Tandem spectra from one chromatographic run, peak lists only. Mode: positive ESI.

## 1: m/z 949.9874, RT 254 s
922.0109 <1000>
940.9812 <414>
945.9897 <381>
946.9980 <289>
646.8507 <175>
941.4919 <175>
608.7386 <151>
489.4795 <146>
593.0115 <146>
677.3930 <143>
495.0280 <134>
923.0222 <134>
595.9334 <129>
348.8724 <126>
501.5942 <126>
629.2921 <126>
646.9109 <126>
845.0066 <123>

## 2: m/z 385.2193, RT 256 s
385.2161 <1000>
247.0577 <146>
326.0439 <104>
341.2600 <103>
201.0482 <86>
285.1781 <86>
229.0749 <80>
367.1938 <78>
186.0343 <76>
383.2674 <70>
215.9974 <61>
220.9926 <55>
286.0968 <49>
284.1192 <45>
283.0855 <42>

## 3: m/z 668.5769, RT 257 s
415.1526 <1000>
397.1347 <279>
341.1054 <198>
414.9881 <194>
303.1676 <174>
359.1329 <174>
649.0430 <165>
614.9778 <155>
416.1410 <152>
416.1822 <139>
291.1179 <135>
437.1143 <135>
580.1842 <131>
605.5410 <131>
460.1024 <129>
489.0678 <129>
602.0032 <128>
665.3522 <126>

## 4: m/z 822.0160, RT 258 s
822.0101 <1000>
585.1373 <166>
225.1524 <126>
452.8357 <110>
354.8232 <103>
356.8733 <100>
416.1626 <100>
665.0054 <100>
473.9555 <99>
605.1720 <96>
651.0505 <96>
413.1836 <95>
666.9299 <93>
288.1458 <92>
346.9116 <92>
816.5952 <88>
511.6658 <81>
407.0835 <79>

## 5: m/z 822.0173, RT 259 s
822.0182 <1000>
336.0702 <183>
332.9060 <146>
645.1002 <137>
690.0217 <129>
496.9328 <126>
655.2141 <126>
428.0940 <120>
685.1439 <110>
451.9642 <109>
626.9845 <103>
273.9616 <100>
673.9614 <100>
353.9467 <95>
761.1682 <95>
658.8493 <93>
417.7853 <89>
627.1445 <89>

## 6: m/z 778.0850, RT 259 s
693.9860 <1000>
695.0034 <204>
609.2133 <115>
403.9544 <102>
458.9981 <97>
605.0342 <96>
429.0338 <93>
397.0136 <91>
518.0364 <91>
530.0232 <90>
650.9220 <86>
584.8335 <81>
263.1515 <79>
619.2704 <79>
277.9536 <75>
302.0367 <75>
401.4424 <75>
542.9454 <75>

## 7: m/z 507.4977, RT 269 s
395.4839 <1000>
367.9729 <980>
451.4946 <944>
480.4755 <727>
498.5128 <677>
404.4969 <662>
377.2646 <535>
371.0662 <525>
424.4766 <520>
448.1149 <515>
332.1531 <510>
339.9802 <495>
372.9564 <455>
330.9762 <449>
395.9861 <449>
424.9813 <429>
455.9376 <399>
451.1737 <389>

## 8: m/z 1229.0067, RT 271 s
1229.0035 <1000>
790.7504 <138>
1128.7607 <130>
1226.2118 <102>
1098.0454 <97>
302.1042 <92>
944.0814 <91>
1013.9203 <91>
1190.3031 <89>
764.3778 <87>
527.2579 <79>
725.9824 <79>
1023.1191 <76>
886.1437 <75>
680.0607 <74>
237.1754 <71>
809.7102 <71>
988.9688 <68>

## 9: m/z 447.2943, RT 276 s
447.2915 <1000>
370.1168 <100>
250.8737 <94>
313.1966 <94>
255.1733 <86>
228.9206 <81>
311.0556 <79>
253.0705 <75>
247.0440 <69>
301.9821 <65>
239.0148 <62>
337.2066 <62>
377.0559 <60>
409.0464 <58>
251.0878 <56>
294.9351 <53>
335.0441 <53>
405.1062 <49>

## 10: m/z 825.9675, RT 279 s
825.9654 <1000>
822.0322 <95>
694.9681 <49>
693.9537 <46>
204.9297 <40>
822.9956 <38>
342.9417 <36>
500.2412 <34>
823.0436 <34>
386.7277 <33>
624.9318 <33>
703.0063 <33>
589.5726 <32>
306.1430 <31>
676.7403 <30>
508.0365 <29>
586.6628 <29>
522.8599 <29>

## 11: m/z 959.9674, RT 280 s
957.9992 <1000>
249.1220 <103>
260.9844 <87>
424.4793 <86>
473.5143 <82>
502.8777 <81>
605.1998 <78>
465.0870 <76>
655.4752 <76>
863.0071 <73>
550.4613 <68>
882.5025 <65>
557.3038 <64>
771.2314 <64>
670.3433 <62>
600.9268 <59>
707.1425 <59>
382.8964 <57>

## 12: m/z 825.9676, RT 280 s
825.9690 <1000>
822.0091 <149>
823.0251 <91>
325.0440 <46>
806.9179 <37>
638.6881 <37>
268.9788 <36>
470.8897 <36>
504.7397 <36>
695.9673 <36>
453.1590 <35>
693.9471 <35>
301.1374 <35>
233.1250 <34>
185.0689 <34>
214.9491 <34>
239.0430 <33>
301.9468 <32>

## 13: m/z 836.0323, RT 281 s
807.9955 <1000>
836.0329 <640>
809.0059 <498>
675.9715 <244>
753.0167 <173>
725.0549 <168>
635.4008 <144>
676.9677 <136>
711.0699 <136>
451.1960 <131>
803.2203 <131>
806.8109 <131>
619.1322 <129>
433.7999 <127>
599.0019 <127>
533.1887 <123>
311.1567 <121>
700.5233 <121>

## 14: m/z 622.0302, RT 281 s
622.0254 <1000>
540.0151 <279>
386.0309 <124>
228.9107 <118>
545.1586 <104>
311.1488 <101>
391.0805 <97>
440.8846 <93>
292.9207 <89>
453.0634 <89>
331.9545 <78>
405.1475 <78>
508.0339 <78>
536.9766 <75>
331.1100 <73>
277.0482 <71>
349.0156 <70>
338.9044 <67>

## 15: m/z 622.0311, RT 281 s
622.0342 <1000>
393.9651 <152>
415.9694 <126>
558.0157 <103>
540.0055 <78>
260.9889 <69>
456.9766 <60>
275.0703 <59>
295.1863 <59>
339.2220 <58>
261.2499 <56>
465.1125 <55>
409.0233 <54>
498.9644 <53>
585.2117 <51>
484.2101 <50>
399.2310 <50>
475.9955 <49>

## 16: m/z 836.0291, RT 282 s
836.0316 <1000>
808.0018 <904>
808.9976 <187>
625.5772 <159>
782.8079 <126>
539.0151 <124>
826.1280 <121>
316.0336 <119>
385.0206 <114>
423.1577 <94>
274.0969 <90>
642.9901 <89>
415.2119 <88>
682.8455 <87>
268.9862 <84>
613.7529 <75>
672.8438 <75>
598.8497 <73>

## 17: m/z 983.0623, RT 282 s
922.0128 <1000>
923.0134 <359>
883.0164 <90>
430.8156 <85>
858.0931 <78>
914.0300 <73>
439.3496 <68>
565.9315 <61>
507.0131 <60>
285.9938 <60>
586.2017 <59>
882.9314 <58>
922.2839 <58>
943.9750 <57>
581.8090 <55>
482.7354 <54>
582.7909 <54>
724.0430 <51>

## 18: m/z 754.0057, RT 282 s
711.9615 <1000>
713.9517 <295>
712.9606 <169>
579.9405 <76>
714.9700 <76>
221.0128 <68>
601.9265 <67>
524.8290 <53>
671.0481 <53>
425.4601 <53>
511.8565 <53>
570.4963 <51>
445.0376 <49>
429.1727 <46>
388.0530 <45>
208.9804 <44>
266.0112 <44>
669.9800 <44>

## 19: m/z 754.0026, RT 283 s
711.9598 <1000>
713.9581 <414>
712.9724 <199>
579.9350 <130>
230.9459 <113>
323.0668 <110>
523.9467 <97>
381.0323 <92>
716.0719 <87>
447.9156 <85>
586.7045 <82>
548.9334 <75>
689.2399 <74>
747.9559 <74>
575.4637 <73>
504.1045 <72>
480.8675 <71>
554.8703 <69>

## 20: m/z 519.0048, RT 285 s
516.2614 <1000>
395.4812 <718>
312.9690 <500>
424.4784 <454>
442.4891 <398>
386.9816 <374>
425.4768 <274>
442.2430 <230>
489.4930 <216>
169.1284 <214>
432.9869 <208>
516.5152 <200>
517.2591 <198>
424.9775 <194>
452.0013 <194>
413.2645 <190>
395.9165 <186>
302.9533 <182>

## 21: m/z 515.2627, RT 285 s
515.2607 <1000>
309.0045 <131>
231.1576 <111>
453.9568 <93>
392.9637 <91>
433.1960 <90>
304.0266 <89>
219.0458 <88>
322.9125 <85>
211.0313 <80>
324.9890 <76>
269.0237 <64>
198.9395 <61>
259.0353 <59>
470.9881 <56>
413.9470 <55>
512.2048 <52>
438.9532 <49>

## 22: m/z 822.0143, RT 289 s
822.0164 <1000>
690.0030 <273>
380.9418 <203>
514.8561 <196>
631.1606 <193>
354.9165 <157>
254.0549 <154>
693.9374 <151>
601.7716 <141>
694.1990 <139>
531.0546 <137>
705.0740 <137>
465.9522 <136>
618.8337 <129>
661.9404 <126>
470.8990 <122>
541.0342 <122>
349.9666 <114>

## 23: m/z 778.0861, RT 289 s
693.9912 <1000>
719.3450 <113>
435.0510 <111>
277.9723 <103>
451.0744 <102>
466.9874 <100>
223.0555 <97>
662.3450 <96>
694.0948 <90>
329.2577 <85>
296.9307 <78>
366.8468 <76>
587.0178 <76>
367.0164 <74>
282.9066 <73>
508.9779 <65>
509.1700 <65>
586.0472 <64>

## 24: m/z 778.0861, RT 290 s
693.9934 <1000>
694.9711 <155>
464.0427 <126>
350.8773 <102>
274.9789 <90>
633.1816 <88>
255.0012 <87>
583.0261 <86>
555.8975 <82>
202.9994 <75>
557.0640 <75>
711.0328 <74>
565.2737 <72>
312.9860 <71>
407.8471 <71>
416.8171 <71>
617.0381 <70>
556.7856 <68>

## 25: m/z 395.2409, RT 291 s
395.2411 <1000>
273.1790 <128>
323.2307 <116>
238.0617 <114>
275.1181 <100>
311.1617 <99>
347.1964 <99>
229.0770 <97>
359.2370 <94>
350.2361 <92>
273.0497 <89>
379.3129 <77>
355.1974 <47>
377.2579 <43>
206.9008 <34>
313.0180 <34>

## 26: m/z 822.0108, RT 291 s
822.0126 <1000>
225.0770 <249>
708.1709 <186>
784.4237 <163>
574.0331 <161>
602.7845 <159>
515.0450 <157>
780.9765 <153>
446.9143 <151>
323.1786 <146>
575.8708 <144>
693.9425 <142>
697.2098 <138>
759.9058 <134>
542.9783 <130>
573.0513 <130>
527.0466 <128>
544.1904 <126>

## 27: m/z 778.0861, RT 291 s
693.9859 <1000>
520.0491 <144>
323.0213 <121>
289.7125 <106>
522.1791 <106>
343.9139 <104>
443.2368 <103>
695.0483 <97>
385.2423 <92>
491.8671 <78>
659.2558 <78>
530.0545 <76>
209.1279 <75>
534.0352 <72>
697.9954 <70>
732.9570 <63>
483.2891 <62>
534.9065 <62>

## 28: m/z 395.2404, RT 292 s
395.2423 <1000>
371.0788 <104>
327.1681 <94>
254.0754 <86>
377.2589 <81>
393.1884 <78>
249.1125 <77>
277.0722 <76>
185.9651 <75>
209.0482 <74>
284.2361 <74>
247.1014 <72>
359.2599 <72>
313.2106 <71>
333.1673 <69>
297.0396 <68>
241.0331 <62>
235.1190 <53>

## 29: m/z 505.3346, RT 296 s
505.3324 <1000>
292.1332 <80>
284.8642 <71>
185.0401 <69>
232.1686 <62>
184.1354 <58>
231.0461 <53>
372.9769 <50>
382.8885 <50>
265.0086 <48>
488.4806 <46>
411.0635 <41>
403.1969 <40>
447.1327 <40>
408.9131 <38>
467.0113 <37>
319.0329 <36>
402.8486 <36>

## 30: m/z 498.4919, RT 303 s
236.1277 <1000>
330.9754 <982>
379.1248 <938>
370.9570 <839>
396.4840 <821>
255.0191 <794>
395.9884 <750>
385.0634 <723>
422.9661 <714>
289.0324 <706>
394.2982 <688>
314.0096 <679>
341.2281 <661>
398.0190 <643>
250.9662 <616>
462.2206 <607>
248.9970 <598>
407.1395 <581>

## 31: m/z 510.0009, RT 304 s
451.4964 <1000>
442.4780 <587>
433.4782 <571>
480.4952 <470>
426.4711 <353>
341.2343 <281>
452.5225 <276>
386.9825 <268>
424.4722 <262>
418.0363 <260>
453.9442 <249>
507.9987 <240>
245.2284 <224>
473.2657 <216>
321.9604 <210>
395.4807 <210>
287.7865 <208>
302.0248 <208>

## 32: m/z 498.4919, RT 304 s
489.5170 <1000>
252.1245 <975>
424.4756 <932>
407.0310 <839>
443.0092 <763>
460.9733 <763>
404.4901 <754>
433.4923 <695>
323.9871 <644>
360.0330 <593>
402.8350 <585>
404.9969 <585>
386.8575 <568>
257.1003 <500>
337.1015 <475>
345.2200 <475>
397.8926 <475>
259.9357 <432>

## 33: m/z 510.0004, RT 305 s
386.4747 <1000>
404.4836 <861>
395.4836 <847>
424.4766 <648>
424.9819 <593>
480.4990 <542>
498.5009 <514>
414.4655 <486>
495.0233 <477>
300.0467 <468>
287.9152 <463>
330.9757 <463>
443.4890 <458>
401.9629 <440>
351.0294 <431>
247.0926 <412>
191.0675 <389>
433.9468 <384>

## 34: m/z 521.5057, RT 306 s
424.4742 <1000>
395.4783 <477>
451.4863 <471>
498.4930 <471>
444.4940 <406>
434.2166 <316>
321.9892 <298>
424.4202 <298>
277.0021 <287>
422.9479 <266>
466.9923 <257>
360.7680 <254>
422.1960 <254>
450.9258 <237>
291.6944 <234>
442.9756 <234>
312.9557 <231>
388.8974 <222>

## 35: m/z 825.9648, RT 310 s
825.9645 <1000>
822.0120 <72>
317.0445 <46>
805.0283 <46>
652.4317 <45>
765.0321 <45>
786.0220 <43>
478.0334 <41>
383.0173 <41>
443.1653 <41>
447.5394 <41>
239.1225 <40>
693.9938 <40>
359.0236 <39>
358.9990 <38>
561.3685 <38>
680.5940 <36>
599.0056 <35>

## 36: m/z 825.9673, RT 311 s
825.9662 <1000>
822.0139 <139>
343.9646 <60>
333.0404 <58>
695.9601 <48>
491.9365 <44>
527.1903 <41>
287.0443 <37>
619.2366 <37>
717.0268 <37>
355.9671 <36>
655.8764 <35>
795.6619 <34>
534.1162 <34>
542.8503 <32>
593.1728 <32>
824.0028 <32>
377.2270 <31>

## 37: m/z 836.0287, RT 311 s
836.0332 <1000>
808.0027 <859>
809.0192 <367>
330.9773 <226>
506.3218 <182>
523.1536 <175>
675.9858 <173>
624.0596 <153>
387.9503 <143>
653.0771 <130>
619.2555 <129>
677.2150 <129>
698.0784 <125>
721.9900 <122>
315.0126 <115>
677.0494 <115>
704.4033 <115>
292.0548 <109>

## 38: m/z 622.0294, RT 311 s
622.0313 <1000>
475.9956 <198>
540.0081 <169>
529.0634 <143>
229.0535 <137>
337.1952 <123>
282.0321 <122>
485.2015 <116>
569.1176 <105>
415.9689 <103>
365.0025 <97>
410.1835 <97>
464.4132 <96>
223.1086 <86>
405.9236 <86>
295.2598 <85>
449.1127 <83>
477.9899 <80>

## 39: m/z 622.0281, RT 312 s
622.0324 <1000>
477.9964 <154>
540.0180 <145>
575.1732 <102>
431.1052 <101>
299.2621 <98>
581.2661 <98>
399.9834 <94>
333.0422 <90>
468.9382 <89>
469.1208 <89>
561.1758 <89>
427.0207 <87>
306.1632 <82>
494.0114 <82>
346.2379 <81>
393.9633 <81>
456.0501 <80>

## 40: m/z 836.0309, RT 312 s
836.0298 <1000>
808.0042 <892>
809.0213 <127>
497.1530 <86>
312.9392 <84>
752.6534 <84>
313.2092 <83>
824.9899 <82>
805.8791 <78>
693.0089 <76>
718.9084 <76>
330.8390 <72>
334.0211 <72>
777.0733 <72>
387.9855 <71>
359.0251 <70>
588.9139 <67>
757.9636 <66>

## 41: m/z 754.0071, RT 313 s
711.9578 <1000>
713.9498 <563>
712.9584 <179>
206.9442 <69>
413.1809 <61>
256.0545 <58>
253.0583 <57>
557.5977 <57>
321.1099 <53>
331.2133 <52>
375.0274 <51>
423.0192 <49>
679.0820 <49>
403.9889 <45>
508.9240 <41>
752.0535 <41>
635.9273 <40>
300.8979 <38>

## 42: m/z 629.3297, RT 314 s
629.3312 <1000>
517.0125 <138>
258.8315 <129>
498.9999 <121>
627.3669 <105>
489.9441 <100>
303.0234 <89>
415.0111 <86>
586.0218 <86>
258.9586 <81>
242.8779 <73>
566.0776 <72>
395.0164 <69>
545.0131 <68>
364.9652 <62>
451.9805 <61>
201.0504 <53>
510.9709 <51>

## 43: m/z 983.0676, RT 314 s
922.0076 <1000>
923.0117 <109>
284.7717 <103>
964.2120 <103>
532.5167 <88>
433.1995 <84>
460.9976 <84>
936.9561 <80>
733.9872 <77>
490.9062 <75>
721.4686 <73>
508.2443 <72>
435.7043 <71>
853.4326 <71>
203.0615 <70>
577.9984 <67>
458.9331 <66>
528.0020 <66>

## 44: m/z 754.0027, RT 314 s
711.9626 <1000>
713.9524 <267>
712.9620 <141>
517.0292 <104>
655.1794 <90>
496.5563 <86>
714.1204 <85>
550.1661 <78>
258.0661 <78>
423.1255 <76>
719.0078 <71>
451.9505 <68>
709.0076 <62>
268.7818 <61>
475.0538 <59>
475.9303 <59>
568.9198 <58>
600.6332 <57>

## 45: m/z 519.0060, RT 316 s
451.4903 <1000>
424.4889 <320>
507.5023 <304>
433.4802 <288>
401.2158 <243>
442.4922 <233>
441.2087 <197>
251.1757 <195>
498.5203 <193>
480.4803 <181>
275.0071 <169>
500.4852 <167>
453.9411 <161>
418.9767 <159>
442.9901 <147>
454.9528 <147>
468.0238 <145>
246.0843 <143>

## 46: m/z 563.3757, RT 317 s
563.3795 <1000>
478.9781 <138>
192.0278 <93>
203.0647 <93>
519.0142 <90>
315.9971 <85>
240.9044 <76>
428.0533 <76>
479.0376 <68>
201.0035 <66>
283.1671 <66>
366.9586 <66>
446.9991 <65>
300.8929 <64>
322.9770 <61>
469.2714 <60>
220.0737 <52>
254.9268 <52>

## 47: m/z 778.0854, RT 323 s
693.9880 <1000>
280.0599 <155>
694.9898 <144>
222.0974 <140>
282.9192 <133>
351.0149 <124>
240.9797 <114>
474.8653 <103>
742.5275 <98>
563.5396 <93>
367.1610 <90>
679.1936 <87>
565.0109 <85>
675.9939 <85>
741.4470 <85>
514.9609 <82>
626.0588 <80>
324.0324 <78>

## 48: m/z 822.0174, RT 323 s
822.0145 <1000>
293.1429 <141>
274.0216 <134>
255.0977 <123>
210.1065 <119>
541.2379 <117>
666.3686 <109>
567.0315 <101>
618.5728 <101>
203.0390 <98>
457.8898 <98>
580.0536 <98>
565.9753 <95>
435.0247 <94>
546.9807 <93>
351.0805 <92>
723.2786 <90>
429.1577 <87>

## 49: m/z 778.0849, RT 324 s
693.9901 <1000>
694.9878 <173>
557.0077 <105>
291.0202 <97>
304.0628 <96>
173.0455 <91>
266.9999 <82>
270.0997 <82>
520.9259 <79>
379.0948 <74>
402.0221 <73>
665.9698 <70>
485.2229 <67>
390.2331 <65>
651.0684 <65>
605.0854 <64>
683.1136 <64>
251.0825 <62>

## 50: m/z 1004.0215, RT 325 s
944.0128 <1000>
943.9757 <957>
348.9275 <462>
761.0174 <448>
477.5800 <395>
393.0250 <343>
942.8997 <333>
354.9332 <324>
830.9960 <319>
903.2649 <305>
678.0046 <295>
313.0550 <286>
543.0521 <286>
857.9584 <286>
335.0557 <276>
787.1130 <276>
347.9832 <271>
971.2191 <267>

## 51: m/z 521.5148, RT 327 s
424.4823 <1000>
404.4836 <657>
245.1033 <591>
395.4860 <577>
314.2204 <511>
433.4854 <471>
386.9902 <467>
470.4802 <409>
442.4803 <405>
374.9719 <383>
309.2760 <358>
451.4946 <343>
368.9714 <332>
240.0675 <328>
302.7509 <328>
506.9095 <321>
507.5026 <318>
507.9858 <318>

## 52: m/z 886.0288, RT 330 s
843.9846 <1000>
862.4849 <216>
569.0507 <182>
844.9796 <165>
347.9562 <143>
512.0131 <143>
753.0021 <141>
219.0598 <137>
247.1255 <130>
525.9730 <124>
578.9670 <124>
766.9246 <120>
469.2287 <118>
760.3326 <116>
520.8829 <107>
602.5675 <107>
658.9984 <99>
668.0730 <99>

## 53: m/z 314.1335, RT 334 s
268.0966 <1000>
269.1017 <204>
286.1114 <189>
184.1164 <55>
227.0912 <50>
211.1512 <44>
285.1001 <42>
212.1237 <39>
200.1074 <38>
269.1526 <36>
185.1268 <31>
275.1631 <30>
287.1058 <26>
270.1422 <22>
252.0636 <20>

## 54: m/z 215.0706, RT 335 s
184.1201 <1000>
212.1096 <774>
183.1033 <354>

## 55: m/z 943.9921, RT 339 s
943.9905 <1000>
480.9909 <172>
362.9255 <134>
433.4864 <119>
451.9896 <116>
748.0389 <107>
481.0430 <106>
369.0297 <98>
786.9459 <95>
841.9600 <89>
903.1873 <88>
636.5169 <80>
698.8232 <78>
854.8604 <78>
711.0347 <74>
669.2697 <72>
878.0414 <72>
381.1746 <71>

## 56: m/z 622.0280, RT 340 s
622.0291 <1000>
413.9856 <137>
540.0162 <137>
476.0056 <95>
580.0635 <94>
471.0553 <91>
363.9276 <88>
310.1158 <86>
428.0933 <86>
571.0619 <81>
596.0664 <79>
287.9709 <78>
500.9827 <73>
412.9484 <72>
613.0475 <71>
559.0598 <69>
265.9491 <68>
575.0186 <68>

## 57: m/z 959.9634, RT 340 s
957.9860 <1000>
287.1619 <163>
705.9545 <128>
807.8350 <111>
289.0679 <107>
844.3705 <101>
699.3231 <97>
486.7246 <95>
331.2092 <92>
940.1077 <92>
954.8561 <89>
706.0024 <88>
625.0202 <86>
936.9409 <83>
922.0282 <79>
825.0560 <77>
846.4070 <76>
620.9906 <71>

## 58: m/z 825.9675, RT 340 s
825.9697 <1000>
246.9318 <48>
307.1448 <48>
465.9867 <47>
734.3922 <45>
699.1335 <44>
316.9838 <42>
320.1917 <42>
276.9509 <42>
822.0324 <41>
699.9983 <40>
792.0927 <40>
303.1851 <39>
752.9341 <39>
823.0536 <38>
280.1671 <37>
469.8931 <34>
582.9465 <33>

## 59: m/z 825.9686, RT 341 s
825.9659 <1000>
693.9496 <94>
823.0155 <67>
822.0277 <57>
368.2366 <48>
729.5790 <43>
628.9940 <35>
613.0757 <35>
503.1283 <34>
812.3347 <31>
768.5806 <30>
823.0933 <30>
294.9166 <30>
701.1349 <30>
689.9840 <29>
573.6851 <28>
496.0537 <26>
578.9744 <26>

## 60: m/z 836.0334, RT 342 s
808.0062 <1000>
836.0420 <736>
794.9620 <96>
744.8102 <92>
511.0424 <91>
727.0674 <87>
587.0066 <82>
226.1759 <81>
677.0210 <79>
343.1761 <77>
665.4644 <74>
831.0416 <74>
617.9882 <73>
606.0201 <70>
778.0525 <70>
809.0137 <70>
653.1442 <69>
320.0201 <68>

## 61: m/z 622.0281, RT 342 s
622.0253 <1000>
540.0274 <110>
451.0061 <93>
444.9996 <85>
540.7982 <76>
470.4730 <71>
453.2680 <69>
370.2586 <68>
461.1640 <66>
475.9982 <64>
269.9492 <63>
402.2493 <59>
208.9230 <58>
325.0906 <55>
463.0467 <55>
488.9216 <54>
337.0958 <51>
572.9044 <51>

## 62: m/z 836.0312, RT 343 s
808.0024 <1000>
836.0309 <752>
675.9761 <273>
733.0121 <122>
505.0964 <109>
500.0078 <108>
520.9614 <108>
808.0955 <105>
423.1235 <102>
612.0988 <101>
450.8977 <100>
462.2161 <100>
637.9167 <95>
821.0285 <88>
589.9284 <83>
269.0818 <82>
399.1737 <82>
664.9690 <82>

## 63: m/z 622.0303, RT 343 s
622.0278 <1000>
558.0078 <206>
540.0053 <189>
449.0217 <117>
284.8791 <102>
325.0630 <94>
601.8972 <92>
476.0086 <91>
602.9587 <91>
328.0759 <90>
341.2313 <90>
490.9699 <89>
484.9179 <84>
480.9004 <82>
421.0436 <75>
515.0504 <75>
286.8235 <74>
476.9943 <74>

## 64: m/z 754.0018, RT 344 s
711.9581 <1000>
712.9612 <227>
713.9656 <171>
461.0714 <58>
517.0551 <53>
532.8080 <53>
230.0664 <50>
580.8901 <46>
659.5060 <46>
301.1465 <45>
630.9497 <43>
423.0318 <40>
431.3993 <40>
487.9356 <40>
567.1471 <38>
459.0739 <37>
655.0249 <37>
338.0122 <37>

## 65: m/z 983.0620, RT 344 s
922.0104 <1000>
923.0198 <188>
835.0610 <163>
467.4034 <123>
734.8633 <118>
309.0729 <116>
417.0951 <112>
245.1511 <98>
422.3193 <95>
455.3018 <95>
672.0510 <91>
225.0157 <88>
654.9243 <85>
877.9584 <84>
924.0478 <83>
719.0065 <80>
847.9870 <78>
924.1149 <78>

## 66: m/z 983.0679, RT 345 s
922.0099 <1000>
923.0167 <377>
518.5251 <110>
282.0742 <101>
617.1661 <101>
387.0330 <99>
924.0597 <96>
760.0141 <95>
217.0959 <91>
586.0615 <85>
645.0140 <84>
887.1324 <83>
794.9565 <81>
787.9902 <80>
664.1252 <78>
305.9503 <77>
539.0692 <74>
399.1662 <73>

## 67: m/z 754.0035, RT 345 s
711.9541 <1000>
713.9576 <368>
712.9700 <116>
242.0749 <95>
440.9397 <94>
689.0375 <85>
394.6907 <81>
412.9385 <76>
715.1862 <70>
425.1590 <68>
522.9650 <66>
715.0416 <64>
579.9266 <63>
449.9100 <59>
506.9987 <59>
479.1064 <55>
516.2016 <50>
589.0478 <50>

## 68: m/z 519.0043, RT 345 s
395.4828 <1000>
386.4713 <675>
424.4804 <571>
480.4786 <522>
442.4724 <498>
334.9933 <467>
394.9081 <401>
460.4918 <395>
377.9785 <387>
314.9576 <367>
201.0434 <353>
312.9670 <346>
313.1236 <336>
503.2474 <336>
277.0863 <329>
339.9799 <312>
279.1007 <308>
362.0591 <291>

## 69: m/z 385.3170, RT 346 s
385.3206 <1000>
310.3519 <198>
326.2756 <153>
339.2240 <147>
251.1092 <143>
199.0050 <140>
351.3030 <140>
252.0662 <138>
303.1433 <128>
264.1330 <126>
292.9357 <126>
246.8156 <125>
255.9060 <125>
314.7867 <123>
359.2437 <100>
314.0192 <91>
335.7616 <72>
175.1086 <66>

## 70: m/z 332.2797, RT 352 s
209.1864 <1000>
230.7940 <1000>
232.2041 <979>
313.2252 <936>
226.0416 <851>
269.0302 <766>
214.0670 <745>
313.1703 <713>
203.1035 <692>
295.1936 <606>
299.0233 <596>
287.1487 <372>
313.2008 <308>

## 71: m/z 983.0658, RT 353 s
922.0200 <1000>
923.0184 <296>
353.2708 <193>
922.3192 <164>
331.1232 <162>
712.0197 <156>
667.0089 <144>
291.9309 <140>
375.0802 <140>
521.8689 <136>
528.2321 <130>
584.3414 <130>
831.9890 <130>
847.9088 <128>
933.9908 <128>
248.9611 <126>
645.8041 <126>
683.3013 <124>

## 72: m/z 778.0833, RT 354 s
693.9865 <1000>
761.0870 <115>
539.3777 <106>
745.1190 <99>
469.0066 <95>
374.1264 <89>
528.0070 <86>
518.9066 <83>
555.0718 <83>
657.1407 <81>
422.8509 <77>
654.3273 <77>
694.1194 <76>
720.0444 <70>
440.7491 <69>
631.0219 <69>
743.0553 <69>
556.7836 <67>

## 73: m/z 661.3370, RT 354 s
209.1172 <1000>
325.1812 <377>
493.2578 <242>
494.2719 <187>
617.9372 <147>
210.1152 <136>
407.3078 <125>
280.1395 <110>
390.0504 <110>
529.1117 <106>
326.1876 <101>
210.1444 <98>
593.0092 <94>
495.3040 <85>
559.0753 <85>
192.1071 <83>
621.0052 <80>
207.0975 <77>

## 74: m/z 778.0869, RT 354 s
693.9888 <1000>
694.9955 <160>
326.9786 <119>
696.0237 <114>
237.1161 <107>
646.4046 <104>
348.7863 <101>
687.0986 <101>
313.0035 <95>
556.0418 <88>
501.3158 <86>
554.9885 <86>
228.0575 <84>
695.9672 <83>
621.8224 <78>
738.8309 <77>
484.7331 <76>
389.0112 <73>

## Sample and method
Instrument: maXis
Run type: blank
Method: C18 reversed phase, ESI, maXis Q-TOF
Project: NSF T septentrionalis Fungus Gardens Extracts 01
